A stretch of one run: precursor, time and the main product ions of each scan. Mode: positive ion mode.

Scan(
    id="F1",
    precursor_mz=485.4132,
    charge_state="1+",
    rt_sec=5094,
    mz=np.array([222.2224, 412.3933, 440.3888, 467.4012, 485.4116]),
    intensity=np.array([9, 16, 100, 5, 17])
)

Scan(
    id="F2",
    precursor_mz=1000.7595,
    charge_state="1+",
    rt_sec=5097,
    mz=np.array([111.8919, 136.9120, 158.1786, 227.2006, 255.2316, 306.2399, 459.1231, 466.9953, 531.0511, 852.3757]),
    intensity=np.array([6, 6, 7, 78, 100, 6, 7, 7, 6, 8])
)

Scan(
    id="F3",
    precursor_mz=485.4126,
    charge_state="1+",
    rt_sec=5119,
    mz=np.array([54.0415, 82.9800, 96.0452, 158.1962, 236.2020, 250.2163, 303.2435, 440.3891, 467.4012, 485.4106]),
    intensity=np.array([2, 2, 3, 2, 10, 21, 3, 4, 11, 100])
)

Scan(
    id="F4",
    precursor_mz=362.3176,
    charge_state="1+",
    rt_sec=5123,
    mz=np.array([55.0553, 69.0708, 81.0708, 83.0864, 95.0862, 97.1018, 109.1018, 280.2639, 321.2885, 362.3163]),
    intensity=np.array([3, 9, 8, 9, 14, 7, 11, 8, 3, 100])
)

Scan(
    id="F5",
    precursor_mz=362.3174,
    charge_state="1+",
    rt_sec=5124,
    mz=np.array([55.0553, 69.0707, 81.0707, 83.0863, 95.0862, 97.1020, 109.1020, 280.2626, 321.2910, 362.3166]),
    intensity=np.array([6, 8, 12, 11, 17, 8, 10, 10, 6, 100])
)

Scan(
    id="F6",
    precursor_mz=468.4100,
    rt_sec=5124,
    mz=np.array([120.0812, 327.2430, 328.2509, 341.2587, 383.3078, 397.3224, 425.3529, 468.4067]),
    intensity=np.array([11, 82, 34, 61, 4, 5, 11, 100])
)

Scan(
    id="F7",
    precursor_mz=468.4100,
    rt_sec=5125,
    mz=np.array([120.0812, 327.2430, 328.2513, 341.2584, 397.3211, 425.3546, 468.4065]),
    intensity=np.array([8, 81, 35, 65, 3, 5, 100])
)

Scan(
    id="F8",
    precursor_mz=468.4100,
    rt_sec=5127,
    mz=np.array([120.0810, 232.2062, 327.2429, 328.2503, 341.2585, 468.4067]),
    intensity=np.array([8, 6, 72, 34, 55, 100])
)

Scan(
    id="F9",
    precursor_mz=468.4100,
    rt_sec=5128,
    mz=np.array([120.0812, 232.2061, 327.2428, 328.2504, 341.2586, 425.3522, 468.4070]),
    intensity=np.array([11, 6, 92, 32, 59, 6, 100])
)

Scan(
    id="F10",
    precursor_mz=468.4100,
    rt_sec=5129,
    mz=np.array([120.0810, 232.2071, 327.2428, 328.2513, 341.2588, 397.3185, 425.3554, 468.4071]),
    intensity=np.array([8, 5, 88, 28, 66, 4, 7, 100])
)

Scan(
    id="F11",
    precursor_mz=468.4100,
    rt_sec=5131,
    mz=np.array([120.0810, 327.2431, 328.2517, 341.2587, 383.3053, 397.3227, 425.3506, 468.4069]),
    intensity=np.array([9, 88, 41, 64, 4, 4, 4, 100])
)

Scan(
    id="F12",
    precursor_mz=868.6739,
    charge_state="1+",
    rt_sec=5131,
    mz=np.array([131.0032, 161.0789, 180.8202, 199.1696, 227.2004, 255.2318, 269.1154, 283.2636, 513.8817, 530.7463]),
    intensity=np.array([6, 6, 6, 11, 92, 100, 6, 22, 7, 7])
)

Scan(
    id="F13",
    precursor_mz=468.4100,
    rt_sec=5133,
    mz=np.array([66.0043, 82.8752, 120.0816, 210.9550, 327.2433, 328.2506, 341.2591, 385.7772, 411.3410, 468.4070]),
    intensity=np.array([4, 4, 6, 4, 81, 35, 66, 5, 4, 100])
)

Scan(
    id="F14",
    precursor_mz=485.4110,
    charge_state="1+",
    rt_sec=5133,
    mz=np.array([109.9430, 236.2011, 250.2165, 262.2151, 303.2444, 440.3869, 457.4136, 467.4012, 468.3838, 485.4107]),
    intensity=np.array([1, 10, 23, 2, 2, 3, 6, 9, 2, 100])
)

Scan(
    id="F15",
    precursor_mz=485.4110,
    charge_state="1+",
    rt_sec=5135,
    mz=np.array([236.2015, 250.2169, 303.2439, 333.6632, 440.3875, 457.4098, 467.3989, 468.3832, 483.3224, 485.4102]),
    intensity=np.array([10, 18, 3, 2, 4, 11, 7, 3, 2, 100])
)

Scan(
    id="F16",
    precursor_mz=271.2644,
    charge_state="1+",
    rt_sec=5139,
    mz=np.array([57.0709, 69.0710, 71.0865, 83.0865, 85.1021, 95.0865, 97.1019, 103.0759, 117.0919, 271.2631]),
    intensity=np.array([44, 21, 32, 12, 20, 8, 19, 34, 12, 100])
)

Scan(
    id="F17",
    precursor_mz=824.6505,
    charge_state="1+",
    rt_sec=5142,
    mz=np.array([199.1686, 227.2005, 255.2316, 283.2631]),
    intensity=np.array([10, 100, 92, 15])
)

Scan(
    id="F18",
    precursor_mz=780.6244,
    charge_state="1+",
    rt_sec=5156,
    mz=np.array([199.1695, 227.2005, 255.2316, 255.2554, 283.2628, 623.6779]),
    intensity=np.array([15, 99, 100, 6, 12, 4])
)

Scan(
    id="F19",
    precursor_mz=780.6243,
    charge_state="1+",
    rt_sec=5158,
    mz=np.array([99.8602, 199.1699, 208.8012, 227.2007, 255.2319, 283.2648, 507.4854, 575.8305, 644.6614, 695.7758]),
    intensity=np.array([5, 32, 6, 100, 77, 28, 6, 6, 6, 6])
)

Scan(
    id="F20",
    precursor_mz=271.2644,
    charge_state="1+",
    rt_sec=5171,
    mz=np.array([55.0553, 57.0709, 69.0708, 71.0864, 83.0865, 97.1021, 103.0759, 117.0919, 121.0642, 271.2631]),
    intensity=np.array([10, 48, 29, 33, 15, 8, 44, 12, 9, 100])
)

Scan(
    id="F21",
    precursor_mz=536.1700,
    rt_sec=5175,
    mz=np.array([91.0580, 149.0450, 167.0554, 239.0953, 281.0517, 299.0617, 344.9764, 359.0282, 415.0363]),
    intensity=np.array([15, 9, 40, 13, 11, 100, 19, 11, 12])
)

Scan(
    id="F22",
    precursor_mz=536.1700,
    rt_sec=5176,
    mz=np.array([91.0581, 149.0453, 167.0556, 239.0953, 281.0508, 299.0618, 344.9757, 359.0288, 415.0355]),
    intensity=np.array([17, 10, 39, 10, 12, 100, 23, 12, 15])
)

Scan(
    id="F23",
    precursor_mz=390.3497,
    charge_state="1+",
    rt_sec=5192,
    mz=np.array([69.0708, 81.0708, 83.0861, 95.0861, 97.1018, 109.1018, 137.1327, 151.1492, 308.2956, 390.3470]),
    intensity=np.array([8, 7, 8, 28, 15, 9, 7, 7, 5, 100])
)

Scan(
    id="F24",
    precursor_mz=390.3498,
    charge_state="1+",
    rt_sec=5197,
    mz=np.array([57.0711, 69.0710, 83.0864, 95.0862, 97.1021, 109.8959, 123.1171, 289.0237, 359.2816, 390.3486]),
    intensity=np.array([7, 12, 10, 10, 11, 7, 7, 8, 7, 100])
)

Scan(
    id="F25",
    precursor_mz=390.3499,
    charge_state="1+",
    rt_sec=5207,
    mz=np.array([69.0708, 81.0710, 87.1065, 95.0863, 97.1017, 109.1021, 121.8524, 254.2532, 308.2955, 390.3478]),
    intensity=np.array([11, 6, 6, 12, 10, 8, 6, 6, 6, 100])
)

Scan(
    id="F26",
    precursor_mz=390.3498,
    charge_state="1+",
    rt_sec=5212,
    mz=np.array([51.9803, 69.0709, 93.9440, 95.0862, 97.1021, 113.0973, 147.1384, 151.1483, 220.8017, 390.3482]),
    intensity=np.array([5, 11, 5, 11, 7, 5, 6, 7, 7, 100])
)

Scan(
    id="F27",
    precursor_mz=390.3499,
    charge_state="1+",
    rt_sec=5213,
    mz=np.array([69.0709, 81.0705, 95.0864, 109.1019, 111.1176, 128.8535, 151.1482, 215.1100, 222.2401, 390.3466]),
    intensity=np.array([14, 7, 8, 15, 10, 6, 10, 6, 7, 100])
)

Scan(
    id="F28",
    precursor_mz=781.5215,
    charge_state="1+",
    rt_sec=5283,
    mz=np.array([150.1671, 223.8885, 532.3060, 564.3322, 749.4908, 781.5152]),
    intensity=np.array([2, 2, 8, 12, 56, 100])
)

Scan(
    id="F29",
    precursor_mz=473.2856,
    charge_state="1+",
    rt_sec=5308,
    mz=np.array([51.9432, 57.0710, 65.0947, 103.0576, 305.0934, 327.2874, 361.1564, 417.2207, 473.2839]),
    intensity=np.array([4, 24, 4, 4, 24, 11, 100, 49, 8])
)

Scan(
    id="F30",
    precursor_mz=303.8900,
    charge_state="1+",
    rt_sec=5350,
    mz=np.array([98.0285, 208.8831, 226.8937, 237.9096, 280.8681]),
    intensity=np.array([4, 51, 100, 5, 13])
)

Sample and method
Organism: Streptomyces coelicolor
Acquired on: Diones UltiMate 3000
Preparation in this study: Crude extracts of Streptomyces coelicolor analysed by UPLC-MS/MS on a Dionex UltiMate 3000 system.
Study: Streptomyces data August 2019
